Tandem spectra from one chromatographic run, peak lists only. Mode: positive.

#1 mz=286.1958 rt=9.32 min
- +++ (> 33 %): 101.059, 123.116
- ++ (8–33 %): 81.068, 83.048, 95.083, 99.079, 102.062, 107.086, 124.117, 127.074, 129.056, 173.130, 191.145, 233.151

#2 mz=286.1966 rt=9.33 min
- +++ (> 33 %): 101.060, 123.117
- ++ (8–33 %): 81.071, 83.049, 95.089, 107.085, 124.118, 129.054, 133.103, 191.142
- + (≤ 8 %): 99.046, 102.062, 173.131, 175.109

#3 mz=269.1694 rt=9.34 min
- +++ (> 33 %): 83.048, 101.060, 107.084, 123.116
- ++ (8–33 %): 81.069, 85.061, 95.084, 121.099, 124.117, 129.051, 133.100, 147.122, 149.095, 191.140

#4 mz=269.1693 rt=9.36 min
- +++ (> 33 %): 81.069, 83.050, 101.060
- ++ (8–33 %): 79.053, 95.087, 105.069, 107.085, 121.108, 123.117, 131.089, 133.101, 149.132, 191.137, 209.148

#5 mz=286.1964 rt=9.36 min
- +++ (> 33 %): 101.060, 123.116, 129.053
- ++ (8–33 %): 81.070, 83.049, 83.084, 102.060, 107.084, 124.118, 133.100, 173.130, 191.145, 233.152
- + (≤ 8 %): 139.072

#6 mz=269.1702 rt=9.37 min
- +++ (> 33 %): 101.060
- ++ (8–33 %): 81.073, 83.050, 93.067, 95.086, 99.048, 107.084, 123.116, 133.103, 149.135, 191.143
- + (≤ 8 %): 59.048, 129.057, 163.110

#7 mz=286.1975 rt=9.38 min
- +++ (> 33 %): 101.060, 123.117
- ++ (8–33 %): 81.070, 83.049, 83.084, 95.087, 107.084, 124.118, 127.076, 129.054, 153.091, 175.113, 191.147, 233.149

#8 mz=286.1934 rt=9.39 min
- +++ (> 33 %): 101.059, 123.117, 129.055
- ++ (8–33 %): 81.071, 83.049, 95.081, 107.084, 149.130, 153.088, 163.112, 191.104, 191.138, 193.121, 233.151

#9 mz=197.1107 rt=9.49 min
- +++ (> 33 %): 105.071, 137.058
- ++ (8–33 %): 67.052, 79.052, 81.068, 93.077, 123.044, 133.102, 137.092, 161.100, 179.105
- + (≤ 8 %): 95.059, 106.072, 109.064

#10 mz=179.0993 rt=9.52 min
- +++ (> 33 %): 79.055, 105.070
- ++ (8–33 %): 67.053, 77.039, 81.068, 91.055, 93.070, 95.049, 103.067, 106.073, 109.064, 137.060
- + (≤ 8 %): 119.050, 149.036

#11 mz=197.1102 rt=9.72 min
- +++ (> 33 %): 109.101
- ++ (8–33 %): 69.031, 71.047, 81.070, 91.056, 93.071, 105.069, 107.086, 109.067, 110.106, 123.113, 133.098, 151.114
- + (≤ 8 %): 123.081

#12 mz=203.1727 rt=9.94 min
- +++ (> 33 %): 91.054, 95.085, 105.070, 109.101, 119.086, 133.099, 147.115
- ++ (8–33 %): 67.053, 69.068, 79.055, 93.072, 107.088, 117.069, 121.099

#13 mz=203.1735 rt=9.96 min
- +++ (> 33 %): 91.055, 95.085, 105.070, 119.086, 133.102, 147.117
- ++ (8–33 %): 67.055, 79.053, 81.069, 93.072, 107.085, 109.100, 121.103, 145.103

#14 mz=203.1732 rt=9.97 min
- +++ (> 33 %): 67.054, 81.069, 95.086, 105.069, 119.086, 147.119
- ++ (8–33 %): 79.055, 91.057, 93.069, 107.083, 109.101, 117.075, 133.101, 145.097

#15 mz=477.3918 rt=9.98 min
- +++ (> 33 %): 203.177, 221.189
- ++ (8–33 %): 95.082, 147.119
- + (≤ 8 %): 105.085, 133.103, 141.094, 161.128, 178.129, 204.183, 221.255, 222.191, 321.139, 445.245

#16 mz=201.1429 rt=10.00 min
- +++ (> 33 %): 81.069, 95.085, 105.069
- ++ (8–33 %): 69.069, 85.065, 91.053, 93.070, 109.099, 119.085, 121.100, 137.132, 145.100, 147.117, 195.208

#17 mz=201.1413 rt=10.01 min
- +++ (> 33 %): 81.069, 95.085
- ++ (8–33 %): 67.053, 69.070, 85.063, 93.069, 105.070, 107.085, 109.099, 119.084, 137.132, 145.100, 147.115
- + (≤ 8 %): 121.101

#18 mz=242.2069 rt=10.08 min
- +++ (> 33 %): 123.120, 133.100, 135.117, 147.117, 189.164
- ++ (8–33 %): 91.053, 93.069, 95.089, 105.069, 107.085, 109.098, 136.118, 163.152, 207.173

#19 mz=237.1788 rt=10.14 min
- +++ (> 33 %): 189.129, 204.149, 219.173
- ++ (8–33 %): 97.064, 105.069, 107.085, 109.101, 111.081, 121.103, 145.099, 147.113, 161.092, 163.108, 220.180

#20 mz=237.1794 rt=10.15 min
- +++ (> 33 %): 111.080, 204.150, 219.173
- ++ (8–33 %): 97.065, 109.101, 112.082, 135.080, 135.116, 147.117, 163.111, 189.128, 205.152, 220.177
- + (≤ 8 %): 105.070

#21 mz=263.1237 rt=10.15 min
- +++ (> 33 %): 95.014
- ++ (8–33 %): 91.057, 105.067, 119.086, 135.043, 147.077, 159.072, 175.074, 203.086
- + (≤ 8 %): 69.030, 129.071, 171.113, 173.094, 199.106

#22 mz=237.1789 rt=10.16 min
- +++ (> 33 %): 111.080, 204.150, 219.175
- ++ (8–33 %): 97.064, 105.069, 109.100, 135.081, 147.117, 163.110, 189.128, 205.155, 220.178
- + (≤ 8 %): 93.071, 121.102

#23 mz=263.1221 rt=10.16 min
- +++ (> 33 %): 95.014
- ++ (8–33 %): 79.055, 135.043, 147.079, 175.074, 203.068
- + (≤ 8 %): 91.056, 96.014, 119.084, 145.099, 147.042, 156.092, 161.068, 217.119

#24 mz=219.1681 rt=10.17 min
- +++ (> 33 %): 111.081, 189.126, 204.150
- ++ (8–33 %): 97.065, 105.069, 107.088, 109.099, 121.100, 135.080, 147.117, 161.094, 163.112, 190.129, 205.153

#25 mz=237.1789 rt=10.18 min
- +++ (> 33 %): 111.080, 204.151, 219.175
- ++ (8–33 %): 97.065, 109.102, 135.081, 147.115, 163.112, 189.127, 205.154, 220.178
- + (≤ 8 %): 105.070, 121.102, 135.115

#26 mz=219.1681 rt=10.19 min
- +++ (> 33 %): 111.080, 189.128, 204.151
- ++ (8–33 %): 97.064, 105.070, 109.101, 121.101, 135.081, 145.100, 147.117, 163.113, 190.131, 205.156
- + (≤ 8 %): 119.086

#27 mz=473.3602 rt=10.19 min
- +++ (> 33 %): 219.175, 237.185
- ++ (8–33 %): 220.177, 238.190

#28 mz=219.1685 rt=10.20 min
- +++ (> 33 %): 111.080, 189.127, 204.150
- ++ (8–33 %): 93.070, 97.065, 105.069, 109.102, 135.080, 135.116, 147.118, 163.112, 176.121, 190.131, 205.153

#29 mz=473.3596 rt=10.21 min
- +++ (> 33 %): 219.174, 237.185
- ++ (8–33 %): 220.176, 238.189
- + (≤ 8 %): 221.174, 235.170

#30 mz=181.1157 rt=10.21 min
- +++ (> 33 %): 79.055, 93.071, 95.085, 107.086, 121.101, 135.117
- ++ (8–33 %): 77.038, 81.070, 91.054, 105.069, 119.087, 122.103, 145.099, 163.113

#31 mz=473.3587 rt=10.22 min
- +++ (> 33 %): 219.174, 237.185
- ++ (8–33 %): 220.177, 238.190
- + (≤ 8 %): 235.171

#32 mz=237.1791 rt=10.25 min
- +++ (> 33 %): 111.080, 204.150, 219.174
- ++ (8–33 %): 97.065, 105.070, 109.101, 135.080, 147.117, 163.112, 189.126, 205.153, 220.177
- + (≤ 8 %): 95.086, 121.100

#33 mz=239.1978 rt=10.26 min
- +++ (> 33 %): 111.081, 147.116, 189.127, 204.150, 219.173
- ++ (8–33 %): 97.065, 105.069, 107.085, 109.101, 121.099, 135.081, 163.111, 205.155, 220.179

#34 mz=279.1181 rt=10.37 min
- +++ (> 33 %): 95.012
- ++ (8–33 %): 96.016, 105.069, 145.100, 149.060, 157.067, 173.097, 185.061, 191.101, 201.088, 203.066, 205.051
- + (≤ 8 %): 147.078, 215.105

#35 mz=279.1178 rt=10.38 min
- +++ (> 33 %): 95.012
- ++ (8–33 %): 105.071, 123.082, 135.040, 145.101, 147.079, 173.055, 173.095, 175.075, 191.101, 193.083, 201.085, 205.046, 219.097

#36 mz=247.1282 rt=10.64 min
- +++ (> 33 %): 95.012
- ++ (8–33 %): 67.053, 123.042, 189.090, 191.073, 201.122
- + (≤ 8 %): 91.063, 107.084, 135.043, 147.077, 151.150, 188.076, 207.104, 209.009

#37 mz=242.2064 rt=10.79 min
- +++ (> 33 %): 133.101, 189.165, 207.176
- ++ (8–33 %): 91.054, 95.090, 105.069, 107.084, 109.099, 119.083, 123.116, 135.117, 147.117, 149.133, 190.166

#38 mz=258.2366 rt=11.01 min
- +++ (> 33 %): 123.116, 135.117, 149.132, 205.194
- ++ (8–33 %): 81.070, 93.070, 95.086, 97.103, 107.083, 109.100, 124.121, 136.119, 150.141
- + (≤ 8 %): 206.196

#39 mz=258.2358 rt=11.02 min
- +++ (> 33 %): 123.116, 135.116, 149.132, 205.195
- ++ (8–33 %): 81.071, 93.071, 95.086, 97.099, 107.087, 109.100, 124.119
- + (≤ 8 %): 136.120, 150.134, 206.196

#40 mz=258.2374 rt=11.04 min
- +++ (> 33 %): 109.100, 123.116, 135.116, 149.133, 205.196
- ++ (8–33 %): 81.071, 93.071, 95.084, 97.101, 107.085, 150.137, 206.198
- + (≤ 8 %): 121.100, 124.122

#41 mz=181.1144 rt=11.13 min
- +++ (> 33 %): 91.053, 93.069, 107.086, 135.115
- ++ (8–33 %): 67.051, 77.037, 79.055, 105.066, 163.114
- + (≤ 8 %): 80.068, 92.057, 108.083, 119.085, 122.013

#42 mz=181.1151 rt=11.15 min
- +++ (> 33 %): 91.054, 93.069, 107.085, 135.116
- ++ (8–33 %): 77.038, 79.054, 81.069, 105.069, 121.101, 145.097, 163.109
- + (≤ 8 %): 92.057, 108.090, 119.088

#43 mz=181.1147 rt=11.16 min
- +++ (> 33 %): 91.055, 93.070, 107.085
- ++ (8–33 %): 77.037, 79.054, 81.069, 105.069, 108.087, 119.085, 121.098, 135.116, 163.109
- + (≤ 8 %): 117.070, 145.099

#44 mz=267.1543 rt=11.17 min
- +++ (> 33 %): 95.013
- ++ (8–33 %): 81.070, 99.044, 147.079, 175.075
- + (≤ 8 %): 71.047, 91.056, 96.016, 133.102, 159.081, 159.116, 161.096, 163.113, 203.138

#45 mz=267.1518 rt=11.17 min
- +++ (> 33 %): 95.013
- ++ (8–33 %): 81.071, 91.052, 95.087, 99.046, 119.083, 147.081, 161.087, 175.081, 231.124
- + (≤ 8 %): 93.071, 96.018, 97.062, 139.035

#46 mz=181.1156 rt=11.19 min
- +++ (> 33 %): 91.054, 93.070, 107.086, 135.117
- ++ (8–33 %): 77.039, 79.056, 163.110
- + (≤ 8 %): 69.068, 81.068, 92.059, 105.070, 108.093, 119.086, 136.115

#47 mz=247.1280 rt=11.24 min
- +++ (> 33 %): 95.013
- ++ (8–33 %): 169.102, 171.080, 183.119, 211.114
- + (≤ 8 %): 91.060, 105.067, 121.100, 122.082, 159.091, 168.096, 187.111, 189.092, 193.100

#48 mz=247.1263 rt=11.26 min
- +++ (> 33 %): 95.012, 169.100, 171.079
- ++ (8–33 %): 145.100, 159.082, 168.090, 170.110, 183.117, 187.111, 211.111
- + (≤ 8 %): 143.085, 154.078, 172.088, 196.090

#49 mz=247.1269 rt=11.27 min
- +++ (> 33 %): 95.013, 169.099, 171.080, 183.117, 211.110
- ++ (8–33 %): 161.058, 170.103, 172.087, 181.088, 187.110, 189.093, 193.101, 196.083, 212.112

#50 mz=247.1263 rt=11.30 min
- +++ (> 33 %): 95.012, 169.101, 171.079, 183.117, 211.110
- ++ (8–33 %): 119.089, 168.092, 170.103, 172.082, 187.110, 193.101, 196.088, 212.115, 229.122

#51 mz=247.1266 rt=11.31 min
- +++ (> 33 %): 95.012, 169.101, 171.081, 183.115, 211.111
- ++ (8–33 %): 145.101, 155.087, 161.056, 168.096, 170.106, 187.110, 193.105, 196.084, 212.115

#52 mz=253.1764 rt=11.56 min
- +++ (> 33 %): 219.176
- ++ (8–33 %): 81.072, 95.089, 105.068, 107.082, 121.101, 133.103, 135.122, 147.115, 159.118, 163.110, 175.151, 177.126, 201.168

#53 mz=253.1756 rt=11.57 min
- +++ (> 33 %): 219.174
- ++ (8–33 %): 91.051, 93.070, 95.087, 119.083, 133.101, 145.100, 159.119, 161.132, 163.112, 175.145, 177.136, 201.161, 220.180

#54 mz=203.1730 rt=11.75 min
- +++ (> 33 %): 79.052, 81.071, 91.054, 93.070, 95.084, 105.069, 107.087, 119.082, 123.117, 133.101, 135.117, 147.116
- ++ (8–33 %): 109.100, 121.100

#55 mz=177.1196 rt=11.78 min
- +++ (> 33 %): 121.065
- ++ (8–33 %): 77.037, 91.055, 93.067
- + (≤ 8 %): 95.045, 103.052, 105.048, 122.066

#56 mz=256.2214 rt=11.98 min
- +++ (> 33 %): 93.070, 95.085, 105.069, 107.085, 109.101, 121.101, 147.117, 163.149, 203.180
- ++ (8–33 %): 81.069, 119.084, 133.101, 135.113, 161.133

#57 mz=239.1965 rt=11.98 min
- +++ (> 33 %): 93.069, 95.085, 105.070, 107.085, 109.100, 147.116, 163.149
- ++ (8–33 %): 81.070, 119.087, 121.103, 133.101, 161.133, 203.179, 204.181

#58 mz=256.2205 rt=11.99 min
- +++ (> 33 %): 81.070, 93.068, 95.086, 105.070, 107.086, 121.102, 147.118, 163.149, 203.182
- ++ (8–33 %): 79.054, 109.102, 119.086, 133.100, 161.131

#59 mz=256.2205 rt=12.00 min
- +++ (> 33 %): 93.069, 95.085, 105.069, 107.085, 109.101, 119.084, 121.100, 133.101, 147.117, 161.130, 163.148, 203.178
- ++ (8–33 %): 81.069, 123.116

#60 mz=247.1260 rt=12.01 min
- +++ (> 33 %): 95.013, 105.070, 123.046, 137.093
- ++ (8–33 %): 67.052, 81.070, 95.050, 133.101, 137.059, 143.081, 161.099, 179.105, 180.113, 197.117

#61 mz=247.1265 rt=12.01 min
- +++ (> 33 %): 105.069, 137.095, 179.105
- ++ (8–33 %): 81.069, 95.013, 109.098, 123.045, 133.099, 137.057, 161.098, 180.114, 197.119
- + (≤ 8 %): 124.048, 141.054

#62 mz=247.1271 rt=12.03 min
- +++ (> 33 %): 105.069, 123.043
- ++ (8–33 %): 81.068, 95.011, 133.101, 137.059, 137.093, 143.084, 161.096, 179.106, 197.117
- + (≤ 8 %): 95.048, 109.066, 141.055

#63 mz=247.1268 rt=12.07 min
- +++ (> 33 %): 105.070, 123.043, 179.107
- ++ (8–33 %): 81.070, 106.072, 133.100, 137.060, 137.095, 141.055, 161.095, 197.117
- + (≤ 8 %): 95.049, 109.064, 143.086

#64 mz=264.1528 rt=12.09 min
- +++ (> 33 %): 105.069, 123.043, 137.096, 179.105, 197.117
- ++ (8–33 %): 81.069, 133.099, 137.059, 141.054, 161.097, 180.110
- + (≤ 8 %): 95.012, 106.070, 109.062

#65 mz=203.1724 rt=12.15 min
- +++ (> 33 %): 105.069, 119.084, 147.114
- ++ (8–33 %): 81.070, 91.055, 93.070, 95.087, 117.068, 120.085, 121.099, 131.087, 133.103, 145.103, 161.131

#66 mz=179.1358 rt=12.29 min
- +++ (> 33 %): 97.063, 109.064
- ++ (8–33 %): 79.056, 91.053, 98.067, 123.095
- + (≤ 8 %): 79.082, 81.072, 105.068, 107.088, 110.068, 121.066

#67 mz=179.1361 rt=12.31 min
- +++ (> 33 %): 97.064, 109.064
- ++ (8–33 %): 79.054, 105.071, 123.079
- + (≤ 8 %): 65.033, 67.075, 77.036

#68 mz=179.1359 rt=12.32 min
- +++ (> 33 %): 97.064, 109.064
- ++ (8–33 %): 79.055, 81.067, 98.067, 105.070, 123.077
- + (≤ 8 %): 69.068, 91.056, 110.067, 149.143

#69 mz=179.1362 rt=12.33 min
- +++ (> 33 %): 97.064, 109.065
- ++ (8–33 %): 67.053, 69.068, 79.054, 105.068
- + (≤ 8 %): 77.037, 79.028, 81.074, 82.084, 83.041, 91.052, 133.115

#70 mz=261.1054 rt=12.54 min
- +++ (> 33 %): 95.013
- ++ (8–33 %): 81.031, 96.012, 105.071, 119.080, 145.064, 147.088, 155.085, 189.048, 219.063, 228.079
- + (≤ 8 %): 117.066, 129.069, 157.104

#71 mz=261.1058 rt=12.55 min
- +++ (> 33 %): 95.012
- ++ (8–33 %): 81.032, 96.018, 119.082, 145.064, 147.082, 158.074, 161.057, 165.095, 182.068, 186.066, 217.045, 219.061, 228.074

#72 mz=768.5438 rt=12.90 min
- +++ (> 33 %): 376.260, 393.287
- ++ (8–33 %): 377.269, 394.286, 395.279
- + (≤ 8 %): 302.877, 369.210, 378.255, 467.725, 750.363

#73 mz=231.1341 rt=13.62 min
- +++ (> 33 %): 95.012, 109.064
- ++ (8–33 %): 79.054, 81.033, 95.051, 117.073, 119.085, 130.077, 131.049, 133.104, 143.085, 145.103, 171.074, 173.098

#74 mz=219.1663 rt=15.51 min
- +++ (> 33 %): 163.112
- ++ (8–33 %): 105.068, 121.068, 135.081, 135.110, 148.087
- + (≤ 8 %): 81.068, 93.076, 95.082, 107.086, 119.087, 121.100, 161.131, 177.123

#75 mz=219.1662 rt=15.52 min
- +++ (> 33 %): 163.112
- ++ (8–33 %): 119.086, 121.065, 135.117
- + (≤ 8 %): 79.056, 81.074, 91.053, 105.068, 107.084, 120.089, 122.074, 145.098, 159.113, 164.114

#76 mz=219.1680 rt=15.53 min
- +++ (> 33 %): 163.111
- ++ (8–33 %): 107.086, 121.068, 164.113
- + (≤ 8 %): 91.052, 95.086, 105.068, 119.086, 130.073, 131.091, 135.082, 145.094, 148.112, 161.129

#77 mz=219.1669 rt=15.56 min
- +++ (> 33 %): 163.111
- ++ (8–33 %): 105.070, 121.063, 135.115, 148.088, 164.114
- + (≤ 8 %): 71.046, 91.055, 107.050, 107.086, 119.088, 131.079, 135.078, 145.098

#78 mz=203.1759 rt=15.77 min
- +++ (> 33 %): 69.071, 81.069, 91.054, 93.070, 95.085, 107.085, 109.101, 121.101, 135.116, 149.132
- ++ (8–33 %): 67.053, 79.054, 83.084, 105.072

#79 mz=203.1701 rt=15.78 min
- +++ (> 33 %): 67.055, 69.069, 79.054, 81.069, 93.070, 95.086, 107.086, 109.101, 121.100, 135.117, 149.130
- ++ (8–33 %): 91.055, 105.070, 123.116

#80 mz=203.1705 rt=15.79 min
- +++ (> 33 %): 69.069, 81.070, 93.070, 95.085, 107.083, 121.100
- ++ (8–33 %): 67.055, 79.054, 91.053, 105.070, 109.100, 123.116, 135.116, 149.132

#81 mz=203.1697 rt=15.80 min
- +++ (> 33 %): 69.070, 81.069, 91.052, 93.071, 95.086, 105.067, 107.084, 109.101, 121.101, 149.129
- ++ (8–33 %): 67.054, 79.055, 119.085, 123.117

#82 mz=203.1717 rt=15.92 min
- +++ (> 33 %): 91.054, 95.084, 105.069, 119.084, 147.117
- ++ (8–33 %): 67.054, 69.069, 79.053, 81.071, 93.069, 106.075, 107.084, 121.099, 133.100

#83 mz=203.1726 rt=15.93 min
- +++ (> 33 %): 81.069, 91.054, 93.072, 95.087, 105.070, 109.100, 119.086, 133.101, 147.117
- ++ (8–33 %): 67.054, 79.054, 107.084, 121.100, 161.130

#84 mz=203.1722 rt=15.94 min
- +++ (> 33 %): 91.054, 95.086, 105.069, 119.085, 133.101, 147.116
- ++ (8–33 %): 67.053, 79.055, 81.070, 93.068, 107.086, 109.101, 121.102, 145.099

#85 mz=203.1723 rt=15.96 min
- +++ (> 33 %): 91.054, 93.069, 95.085, 105.070, 107.084, 119.086, 133.101, 147.116
- ++ (8–33 %): 67.055, 79.053, 81.069, 109.101, 121.100, 161.130

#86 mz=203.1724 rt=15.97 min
- +++ (> 33 %): 91.053, 105.070, 119.084, 133.100, 147.117
- ++ (8–33 %): 79.055, 81.069, 93.070, 95.085, 107.086, 109.101, 131.083, 145.100, 161.131

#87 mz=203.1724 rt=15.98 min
- +++ (> 33 %): 91.054, 105.069, 119.085, 147.116
- ++ (8–33 %): 67.055, 79.054, 81.069, 93.069, 95.084, 107.084, 109.100, 133.100, 145.099, 161.133

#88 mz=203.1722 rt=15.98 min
- +++ (> 33 %): 91.054, 95.085, 105.069, 119.085, 147.116
- ++ (8–33 %): 67.053, 79.054, 81.070, 93.071, 107.086, 109.101, 133.099, 145.100, 161.131

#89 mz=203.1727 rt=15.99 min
- +++ (> 33 %): 81.069, 91.054, 105.070, 119.086, 133.102, 147.116
- ++ (8–33 %): 67.054, 69.071, 79.054, 93.069, 95.086, 107.085, 109.100, 161.132

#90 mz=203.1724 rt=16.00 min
- +++ (> 33 %): 91.055, 105.069, 119.085, 133.102, 147.116
- ++ (8–33 %): 67.053, 79.054, 81.069, 93.071, 95.086, 107.084, 109.101, 121.100, 161.131

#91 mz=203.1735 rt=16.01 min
- +++ (> 33 %): 91.054, 105.070, 119.085, 133.099, 147.116
- ++ (8–33 %): 67.053, 79.053, 81.069, 93.068, 95.086, 107.084, 109.097, 121.100, 161.131

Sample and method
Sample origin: Eremophila weldii
Mass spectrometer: micrOTOF-Q II
This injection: phylogenetic clade: h10; material: leaf extract; setting: eremean
Data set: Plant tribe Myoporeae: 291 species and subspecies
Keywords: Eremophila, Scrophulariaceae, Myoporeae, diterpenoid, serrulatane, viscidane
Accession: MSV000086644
